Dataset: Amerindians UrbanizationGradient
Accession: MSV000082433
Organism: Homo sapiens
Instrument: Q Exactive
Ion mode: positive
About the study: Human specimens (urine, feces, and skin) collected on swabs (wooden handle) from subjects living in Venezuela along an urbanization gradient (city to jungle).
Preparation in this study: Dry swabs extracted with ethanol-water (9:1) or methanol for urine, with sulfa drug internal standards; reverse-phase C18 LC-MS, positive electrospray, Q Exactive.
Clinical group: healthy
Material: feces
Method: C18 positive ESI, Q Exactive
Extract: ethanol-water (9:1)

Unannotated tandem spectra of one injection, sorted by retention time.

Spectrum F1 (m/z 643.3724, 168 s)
108.0808 / 4%; 124.0758 / 4%; 138.0914 / 12%; 166.0864 / 32%; 168.1021 / 7%; 180.1020 / 100%; 181.1055 / 5%; 182.0812 / 4%; 196.0969 / 11%; 210.1126 / 4%;
245.1648 / 15%; 305.1854 / 59%; 306.1886 / 5%

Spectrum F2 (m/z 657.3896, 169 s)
95.0856 / 3%; 108.0808 / 4%; 124.0758 / 5%; 138.0914 / 13%; 166.0865 / 36%; 168.1021 / 7%; 180.1020 / 100%; 181.1055 / 4%; 182.0813 / 4%; 196.0970 / 3%;
210.1126 / 15%; 245.1649 / 16%; 305.1855 / 66%; 306.1888 / 4%

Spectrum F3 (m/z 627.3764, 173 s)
95.0856 / 3%; 108.0808 / 5%; 124.0757 / 4%; 138.0914 / 14%; 166.0865 / 35%; 168.1021 / 7%; 180.1021 / 100%; 181.1056 / 4%; 245.1649 / 19%; 305.1855 / 66%;
306.1887 / 4%

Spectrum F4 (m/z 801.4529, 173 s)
108.0808 / 4%; 124.0757 / 5%; 138.0914 / 13%; 166.0864 / 38%; 168.1020 / 8%; 180.1020 / 100%; 181.1054 / 4%; 245.1648 / 18%; 305.1854 / 90%; 306.1886 / 6%

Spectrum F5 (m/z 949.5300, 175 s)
70.0654 / 4%; 83.0857 / 5%; 98.0602 / 5%; 124.0756 / 8%; 126.0915 / 8%; 142.0863 / 7%; 166.0865 / 15%; 168.1022 / 5%; 180.1021 / 29%; 182.0809 / 4%;
210.1123 / 4%; 303.1689 / 5%; 305.1856 / 8%; 319.1649 / 4%; 344.1714 / 5%; 345.1813 / 91%; 346.1847 / 7%; 470.2652 / 50%; 471.2699 / 5%; 486.2601 / 29%;
611.3444 / 100%; 612.3484 / 13%

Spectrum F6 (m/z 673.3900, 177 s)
87.0442 / 5%; 89.0598 / 17%; 108.0809 / 4%; 124.0757 / 5%; 133.0860 / 9%; 138.0914 / 12%; 166.0864 / 33%; 168.1021 / 8%; 180.1021 / 100%; 181.1056 / 5%;
196.0970 / 5%; 210.1126 / 32%; 245.1649 / 17%; 303.1697 / 3%; 305.1855 / 79%; 306.1882 / 5%; 335.1967 / 5%

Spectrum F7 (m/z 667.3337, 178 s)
180.1020 / 5%; 271.1078 / 5%; 299.1386 / 9%; 301.1541 / 3%; 343.1288 / 6%; 343.1660 / 21%; 344.1728 / 11%; 359.1600 / 4%; 373.1762 / 21%; 374.1810 / 3%;
394.2126 / 7%; 408.2277 / 4%; 438.2021 / 20%; 452.2189 / 7%; 466.2340 / 100%; 467.2408 / 48%; 468.2470 / 9%; 499.2678 / 10%; 510.2238 / 12%; 635.3082 / 26%;
636.3116 / 4%

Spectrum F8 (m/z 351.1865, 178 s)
95.0856 / 4%; 126.0915 / 4%; 136.0758 / 9%; 138.0914 / 13%; 148.0757 / 47%; 152.0707 / 3%; 166.0864 / 100%; 167.0899 / 4%; 194.0813 / 11%; 208.0971 / 3%;
231.1494 / 16%; 250.1801 / 5%; 273.1596 / 23%; 291.1700 / 15%; 301.1543 / 6%; 319.1651 / 5%

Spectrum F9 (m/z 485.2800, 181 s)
55.0548 / 3%; 83.0858 / 6%; 108.0444 / 4%; 110.0714 / 4%; 124.0759 / 3%; 126.0914 / 7%; 133.0761 / 3%; 138.0914 / 10%; 156.0770 / 4%; 161.0711 / 6%;
163.0867 / 15%; 164.0707 / 4%; 168.0657 / 15%; 178.0851 / 4%; 180.1021 / 9%; 181.0965 / 4%; 182.0806 / 12%; 196.1090 / 4%; 268.1441 / 4%; 269.1277 / 6%;
286.1548 / 15%; 328.1656 / 100%; 329.1694 / 6%; 342.1813 / 5%; 343.1767 / 6%; 345.1450 / 10%; 349.1399 / 16%; 361.1873 / 40%; 453.2501 / 28%; 485.2730 / 4%

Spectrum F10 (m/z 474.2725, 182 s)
136.0870 / 11%; 168.1021 / 4%; 170.0925 / 8%; 180.1021 / 11%; 182.0925 / 100%; 474.2711 / 15%

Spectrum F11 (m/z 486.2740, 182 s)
83.0857 / 4%; 126.0914 / 3%; 138.0914 / 4%; 168.0657 / 5%; 178.0984 / 3%; 180.1022 / 6%; 182.0808 / 4%; 182.0932 / 3%; 196.1084 / 6%; 328.1657 / 8%;
343.1769 / 14%; 345.1450 / 5%; 349.1399 / 6%; 361.1875 / 100%; 362.1906 / 8%; 486.2713 / 49%

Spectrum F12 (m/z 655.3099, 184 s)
126.0915 / 5%; 164.0708 / 6%; 180.1021 / 26%; 210.1127 / 95%; 211.1160 / 5%; 287.1386 / 5%; 301.1539 / 4%; 302.1620 / 100%; 303.1672 / 15%; 335.1597 / 17%;
335.1967 / 8%; 343.1656 / 44%; 344.1730 / 25%; 468.2496 / 4%; 655.3154 / 5%
